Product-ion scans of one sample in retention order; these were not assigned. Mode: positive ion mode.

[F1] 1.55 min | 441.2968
S, >20% at m/z 169.134 227.103 230.114 197.128 441.297 244.129 326.171 116.070.
M, 5-20% at m/z 147.076 183.149 287.043 170.137 231.116 229.117 173.129 315.156 245.112 305.054 213.088 201.124 327.036 249.060 226.951 158.963 305.082 181.097 231.097 130.049.

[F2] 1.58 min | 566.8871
S, >20% at m/z 226.952 158.964 283.106.
M, 5-20% at m/z 303.100 287.043 249.061 362.927 175.033 565.260 365.177 294.937 320.096 264.134 147.109 159.966 250.118.
W, <5% at m/z 227.953 287.099 129.100 436.219 298.117 305.057 488.211 273.086 435.196 541.239 525.215 259.100.

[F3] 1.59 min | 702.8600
S, >20% at m/z 226.951 249.062 441.297 175.033 264.132 158.965 362.927 298.118.
M, 5-20% at m/z 442.302 430.913 443.302 442.122 283.107 129.100 250.119 471.219 294.941 569.300 384.116 484.209 245.135 327.035 326.179 398.159 439.079 701.271 427.188 459.159.

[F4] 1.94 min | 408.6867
S, >20% at m/z 110.070 133.060 120.080 272.128 156.077 134.071 179.093 262.129 162.066 235.110 166.086 129.103 244.094 130.049 148.059 213.123 247.156 129.065 147.076 209.091 290.126 171.114 253.130 234.123.
M, 5-20% at m/z 102.053 321.661 182.082 166.058.

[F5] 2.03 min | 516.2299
S, >20% at m/z 302.135 261.123.
M, 5-20% at m/z 155.081 185.092 303.139 136.075 187.108 205.082 284.161 259.112 157.096 127.085 197.127.
W, <5% at m/z 148.060 129.102 110.071 215.138 120.081 141.101 186.123 244.128 304.141 284.123 116.071 233.129 132.102 514.262 243.134.

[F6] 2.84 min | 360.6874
S, >20% at m/z 110.070 116.070 129.101.
M, 5-20% at m/z 141.101 187.086 176.118 156.076 181.095 251.150 166.062 211.107 226.116 130.085 120.080 223.156 147.111 233.093 111.072 209.093 130.050 253.130 96.080 289.157 139.049 184.098 198.125.
W, <5% at m/z 355.159 102.055.

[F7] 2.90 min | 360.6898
S, >20% at m/z 110.070 116.070 129.102.
M, 5-20% at m/z 156.077 187.087 176.118 289.158 166.060 226.119 184.096 253.132 130.085 95.058 147.112 141.101 251.151 355.162 223.155.
W, <5% at m/z 181.097 351.252 102.054 209.091 198.124 211.108 111.074 171.075 239.146 109.074.

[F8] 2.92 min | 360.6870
S, >20% at m/z 110.070 116.070 129.101.
M, 5-20% at m/z 176.118 184.097 130.086 166.060 139.051 251.149 233.094 156.075 187.089 141.101 181.062 355.160 235.120 211.107 181.097 223.155.
W, <5% at m/z 95.059 253.132 130.048 207.150 289.160 183.151 177.122 127.086 360.688.

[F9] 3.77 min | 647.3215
S, >20% at m/z 314.171 217.118 459.245.
M, 5-20% at m/z 339.203 634.354 181.097 208.108 322.176 199.108 226.118 261.144 321.192 209.092 460.248 211.144 427.257 482.262 294.179 171.112 312.191 183.149.
W, <5% at m/z 647.324 276.171 387.185 436.254 198.124 116.070 215.142.

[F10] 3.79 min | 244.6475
S, >20% at m/z 120.080 103.053 130.049.
M, 5-20% at m/z 128.105 98.059 105.069 228.101 110.070 217.135 96.043 121.082 129.102 107.049.
W, <5% at m/z 130.085 132.081 154.072 200.107 198.102 115.086 229.107 131.050 147.112 158.096 122.060 120.056 101.070 95.048 156.071.

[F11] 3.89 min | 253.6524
S, >20% at m/z 114.090 142.086 120.079 110.070 129.102 183.149 140.070 156.075 127.086 130.066 213.159 116.070 132.079.
M, 5-20% at m/z 158.058 121.084 173.129 195.151 105.070 103.053 164.104 130.050 146.060 155.117 181.095 195.111 138.127 147.111 104.052.

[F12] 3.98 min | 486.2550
S, >20% at m/z 244.129 341.182 217.133 120.080 245.118 147.076.
M, 5-20% at m/z 342.184 218.137 126.054 213.123 98.059 246.127 227.103 130.049 116.070 121.083.
W, <5% at m/z 129.102 195.113 101.070 102.053 110.070 392.183 171.113 148.060 140.070 197.128 203.103 189.138.

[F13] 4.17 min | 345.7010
S, >20% at m/z 289.158 156.076 212.103 110.070.
M, 5-20% at m/z 184.108 183.149 167.082 269.160 309.156 200.140 345.701 125.070 201.123 325.187 211.144 213.106 157.079 129.101 290.161 195.076 187.108 308.160 132.101.
W, <5% at m/z 115.086 128.106 279.143 342.200 174.113.

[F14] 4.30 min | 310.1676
S, >20% at m/z 244.165 104.051 147.112 217.134.
M, 5-20% at m/z 129.101 120.080 130.086 245.168 226.155 245.129 245.149.
W, <5% at m/z 286.166 101.106 105.054 106.047 218.137 300.171 116.069 148.115 155.081 199.116 115.086 186.123 246.132 227.139 308.102 310.169 130.104.

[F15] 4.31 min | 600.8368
S, >20% at m/z 592.325 592.827 570.330 600.839 227.139 570.832.
M, 5-20% at m/z 593.328 298.176 571.333 489.234 593.829 561.820.
W, <5% at m/z 199.144 228.142 387.241 583.813 561.325 261.123 133.060 369.213 326.170 479.260 562.322 360.191 548.316 244.129 233.129 227.104.

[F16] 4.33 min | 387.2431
S, >20% at m/z 387.243 286.206.
M, 5-20% at m/z 286.707 175.087.
W, <5% at m/z 204.066 221.092 230.164 126.102 166.053 112.086 116.070 211.144 129.102 183.149 263.204 284.208 378.728 277.693 287.207 370.218 158.061 357.717 256.214 239.187 176.090 115.086 355.726 288.203.

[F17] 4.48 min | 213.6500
S, >20% at m/z 211.144 98.059.
M, 5-20% at m/z 114.090 138.127 183.149 212.147 154.073.
W, <5% at m/z 155.154 127.086 167.154 139.130 166.122 194.118 99.062 184.152 110.059.

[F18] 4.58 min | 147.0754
S, >20% at m/z 103.053 118.065 117.055 106.063.
M, 5-20% at m/z 97.052 102.014 144.080 107.048 129.056 119.064 122.083 121.022 129.041 130.060 133.073 139.054 121.036 131.079 132.042 143.059.

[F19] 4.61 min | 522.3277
S, >20% at m/z 413.239 211.144 183.149 245.092 316.186 200.070 379.246.
M, 5-20% at m/z 126.054 414.242 314.172 98.059 308.197 245.127 379.748 195.112 217.119 120.080 246.095 146.060 286.206 219.134 199.087 102.054 341.218 213.124 212.147.
W, <5% at m/z 421.279 317.190.

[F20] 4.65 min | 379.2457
S, >20% at m/z 379.245 286.206.
M, 5-20% at m/z 286.707 188.070 159.092.
W, <5% at m/z 126.102 230.165 205.097 256.213 112.086 239.187 349.721 284.208 370.732 287.208 301.234 115.085 253.166 263.203 362.219 140.081 277.693 221.158 288.203 130.064 283.224 225.170 189.074.

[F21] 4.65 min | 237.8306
S, >20% at m/z 159.091 188.071 132.080 237.832 112.086 130.064 157.109 144.080 105.069 146.060.
M, 5-20% at m/z 126.103 170.060 115.084 160.095 174.135 142.064 225.170 188.151 122.097 221.160 131.069 120.080 183.148 118.063 158.087 169.076 154.097 115.054.

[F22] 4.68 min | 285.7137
S, >20% at m/z 110.070 116.070 223.155 251.150.
M, 5-20% at m/z 178.134 285.713 111.072 229.086.
W, <5% at m/z 230.094 224.157 183.150 138.065 188.071 117.072 128.069 95.060 120.080 206.128 252.153 198.148 237.831 238.091 126.101 222.082 130.065 112.087 211.143 159.092.

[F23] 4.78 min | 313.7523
S, >20% at m/z 114.090 142.085 213.160 188.175.
M, 5-20% at m/z 185.165 196.133 313.752 301.260 143.088 220.167 212.103 183.148 214.162 227.174 150.128 171.149 120.080.
W, <5% at m/z 211.144 100.074 181.098 115.094 217.119 186.167 305.240 167.083 189.179 129.101 296.161.

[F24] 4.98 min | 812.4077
S, >20% at m/z 229.154 212.103 443.285 440.251 204.088 348.069 211.144 186.075 427.253 138.054 439.287 326.207 116.070 444.292 183.150 244.128 491.251 136.062 366.140 330.200 126.055.
M, 5-20% at m/z 314.171 286.176 646.366 360.193 441.250 808.421 144.065.

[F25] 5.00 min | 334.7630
S, >20% at m/z 114.090 142.086 213.160 326.245 185.165.
M, 5-20% at m/z 334.763 230.198 327.248 115.093 143.089 214.164.
W, <5% at m/z 100.074 131.128 186.168 188.175 227.175 196.133 240.182 231.200 294.228 128.070 229.187 241.155 301.259 116.070 328.250.

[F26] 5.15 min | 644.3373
S, >20% at m/z 326.207 229.154 415.218 155.081 183.149.
M, 5-20% at m/z 327.211 211.145 284.124 250.155 230.113 298.155 116.070 202.082 127.085 344.181 159.092 343.199 360.193 120.080 244.129 641.326 243.134 215.139 245.129 263.138 129.101 261.121 187.072.

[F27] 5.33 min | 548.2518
S, >20% at m/z 326.207 229.154.
M, 5-20% at m/z 200.139 228.134.
W, <5% at m/z 126.054 325.187 155.117 195.112 183.113 98.059 141.102 183.149 211.143 116.070.

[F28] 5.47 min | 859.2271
S, >20% at m/z 348.070 136.061.
M, 5-20% at m/z 349.073 540.034.
W, <5% at m/z 859.228 137.064 410.026 97.027 647.224 350.075 232.083 126.054 541.037.

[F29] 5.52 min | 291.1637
S, >20% at m/z 178.086 132.080 187.086 219.078.
M, 5-20% at m/z 179.089 129.100 130.064 243.148 120.079 132.044 114.053 158.061 116.068 163.086 188.089 105.068 133.060 160.076 174.052 175.085 233.090 159.045 216.064 157.076 159.093 110.070 217.132 289.153.

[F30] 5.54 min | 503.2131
S, >20% at m/z 229.097 184.076.
M, 5-20% at m/z 230.100 183.092 130.064 188.071 185.079.
W, <5% at m/z 503.214 283.144 328.165 257.092 159.091 116.069 199.108 356.159 146.060 156.080 148.060 255.149 293.128 231.108 247.129 211.086 311.139 229.153.

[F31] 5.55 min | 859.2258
S, >20% at m/z 348.070 136.061.
M, 5-20% at m/z 349.073 540.035 859.229.
W, <5% at m/z 410.026 137.064 647.225 350.076 97.027 126.054 541.037 232.083 229.154 144.065 302.197.

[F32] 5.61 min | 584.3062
S, >20% at m/z 244.129 229.155 360.190 331.177 212.103.
M, 5-20% at m/z 359.171 217.134 245.131 147.075 116.069 230.157 530.298 263.140 332.180 155.080 456.225 326.206 211.145 215.138 361.195 584.307 230.112 473.272 183.149 512.285 280.129 227.103.
W, <5% at m/z 120.080.

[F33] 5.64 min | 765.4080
S, >20% at m/z 555.313 556.316 229.155.
M, 5-20% at m/z 248.124 409.243 308.196 458.261 211.143 183.148 308.160 195.113 530.296 557.318 360.191 147.076 280.202 312.191.
W, <5% at m/z 155.081 427.252 537.302 440.248 309.201 126.054 326.209 619.342 410.246 302.149 230.113.

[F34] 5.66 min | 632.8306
S, >20% at m/z 244.129 360.192 229.154.
M, 5-20% at m/z 375.202 245.130 609.338 217.133 361.196 256.128 365.217 403.199 326.208 337.224 230.158 263.139 147.076 629.361 183.150 273.088 211.144 610.340 227.104 116.070 630.359.
W, <5% at m/z 376.204 155.081 213.123 120.080.

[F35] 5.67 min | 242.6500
S, >20% at m/z 105.069.
M, 5-20% at m/z 103.053 120.080 106.072 98.058 172.112 105.032 118.062.
W, <5% at m/z 154.076 128.067 184.075 105.043 124.112 132.080 169.074 121.075 159.054 146.059 152.057 124.972 111.078 177.065 141.070 173.105 130.064 126.053 170.057 181.131.

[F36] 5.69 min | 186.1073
S, >20% at m/z 100.074 128.070 110.058 111.042.
M, 5-20% at m/z 97.968 183.091 98.059 105.068 128.939 115.054.
W, <5% at m/z 146.077 101.080 170.079 129.073 102.051 113.961 128.141 97.051 118.943 166.050 95.975 112.048 129.054 100.929 154.064 108.079 170.057 114.036.

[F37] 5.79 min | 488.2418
S, >20% at m/z 116.070 211.144 183.148 376.223 378.732 229.155 201.137 379.246 279.170 257.132 213.124 129.101 226.120.
M, 5-20% at m/z 485.782 326.210 324.229 230.156 486.287 379.745 275.151 132.102 136.074 187.107 184.152 173.128 98.057 134.071 298.172.

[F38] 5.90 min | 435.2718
S, >20% at m/z 413.277 413.778.
M, 5-20% at m/z 320.237 414.280 320.739.
W, <5% at m/z 188.071 159.091 435.272 290.713 116.069 383.753 404.765 205.096 414.780 264.196 229.155 392.263 126.101 246.175 253.166 392.767 384.255 307.249 112.086 326.210 152.143.

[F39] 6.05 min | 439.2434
S, >20% at m/z 439.244 388.719 389.221 418.220 360.192 382.175 169.134 263.140 116.070.
M, 5-20% at m/z 229.155 417.224 171.112 120.080 197.129 199.107 285.122 418.723 298.176 389.726 417.727 296.196 397.248 430.237 430.739 183.148 233.118 308.180 215.107.

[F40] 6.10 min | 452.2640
S, >20% at m/z 430.269 430.771 295.164 269.186 337.228.
M, 5-20% at m/z 116.070 431.270 182.080 452.263 128.106 215.139 432.692 156.100 270.191 433.197 337.730 229.153 296.168 120.080 188.073 433.699 281.187 338.240.
W, <5% at m/z 136.076 117.070 350.655 450.259 130.047.

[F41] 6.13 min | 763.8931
S, >20% at m/z 244.129 360.192 274.093.
M, 5-20% at m/z 204.085 361.195 229.155 326.206 245.132 538.359 292.102 116.070 197.044 147.076 126.054 263.138 186.076 230.115 200.140 167.034 656.321 228.134 365.216.
W, <5% at m/z 217.134 211.142 275.097 308.195 144.066 495.184.

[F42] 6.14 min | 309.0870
S, >20% at m/z 295.107 135.091 156.080 118.064 194.096.
M, 5-20% at m/z 106.064 188.070 146.059 130.065 129.069 168.082 296.111 180.082 263.081 136.095 213.160 205.078 222.092 144.080 185.164 120.080 266.129 223.121 132.101 157.085 170.097 195.095 170.059.

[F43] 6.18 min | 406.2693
S, >20% at m/z 406.268.
M, 5-20% at m/z 313.228 313.731 188.070.
W, <5% at m/z 159.090 376.743 257.189 397.756 283.704 116.070 239.168 205.096 377.246 318.181 132.101 250.144 126.102 304.716 112.086 215.108 314.232 120.078 293.233 154.098 138.127 248.183 148.060 229.155.

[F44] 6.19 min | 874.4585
S, >20% at m/z 549.267 874.461 408.187 247.155 134.071 600.349 275.149 211.144 521.272 326.207 550.267 183.148 485.286 234.123 759.400 381.178 409.190.
M, 5-20% at m/z 402.215 206.128 360.192 439.208 116.070 601.354 136.061 374.218 229.156 348.074 441.297.

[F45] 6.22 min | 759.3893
S, >20% at m/z 360.192 263.139 274.092 229.154 361.196 204.087 126.054.
M, 5-20% at m/z 186.075 116.069 245.133 244.128 292.103 167.033 200.140 326.208 217.133 197.128 138.054 344.181 197.046 230.116 756.398 638.347 756.359 211.145 459.259 144.065 264.141.

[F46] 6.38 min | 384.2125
S, >20% at m/z 184.075 229.097 130.064 183.089 116.069.
M, 5-20% at m/z 156.081 120.079 215.140 227.070 146.058 159.092 183.148 185.080 213.093 267.134 240.065 181.065 241.122 342.186.
W, <5% at m/z 118.086 230.102 144.082 209.091 212.072 185.102 188.071 291.134 323.170.

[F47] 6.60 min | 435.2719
S, >20% at m/z 413.277 413.778 320.237.
M, 5-20% at m/z 414.279 320.738 404.762.
W, <5% at m/z 188.072 221.127 413.319 154.097 116.070 435.275 211.144 120.081 311.722 229.155 290.713 159.091 205.093 152.144 414.780 222.133 291.215 213.127 215.139 321.238 255.126 427.756.

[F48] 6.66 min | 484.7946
S, >20% at m/z 297.186 132.101 345.713 397.244 297.687 473.276 346.214.
M, 5-20% at m/z 120.080 298.179 395.263 342.180 279.170 376.223 449.192 197.128 296.199 484.795 346.716 398.248 199.107 474.282 419.248 468.318 116.069 407.206 245.127 169.134.
W, <5% at m/z 405.252.

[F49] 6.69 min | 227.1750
S, >20% at m/z 181.097 144.042 97.968 125.069 96.079 127.083 140.975 163.941 113.031 216.056 144.078 131.050 141.050 129.009.
M, 5-20% at m/z 140.148 105.041 124.963 96.938 103.065 189.081 199.086 170.083 179.059 98.037 103.054 118.089 164.105 143.895.

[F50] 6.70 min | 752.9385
S, >20% at m/z 360.192 361.196.
M, 5-20% at m/z 263.139.
W, <5% at m/z 459.259 573.350 751.432 229.154 326.207 211.145 362.200 195.112 255.115 308.197 126.053 752.945 622.372 264.143 116.070 424.748 230.159 551.248 148.059 524.311 213.120 638.349 167.120 736.263 183.150.

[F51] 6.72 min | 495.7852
S, >20% at m/z 116.069 183.148 229.153 169.134 155.079 120.079 194.065 445.260 171.112 128.071 134.070 360.190 245.129 263.139 397.108 493.277 187.106 495.784 213.123 353.174 211.142 379.238 130.050 151.087 199.107 245.071 474.261 213.086.

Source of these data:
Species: Photorhabdus or Xenorhabdus
Instrument: impact
Preparation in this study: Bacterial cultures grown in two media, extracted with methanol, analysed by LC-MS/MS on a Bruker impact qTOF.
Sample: extract: methanol; method: Bruker impact qTOF LC-MS/MS; material: bacterial culture extract
Study: PhotoXeno Thai screen
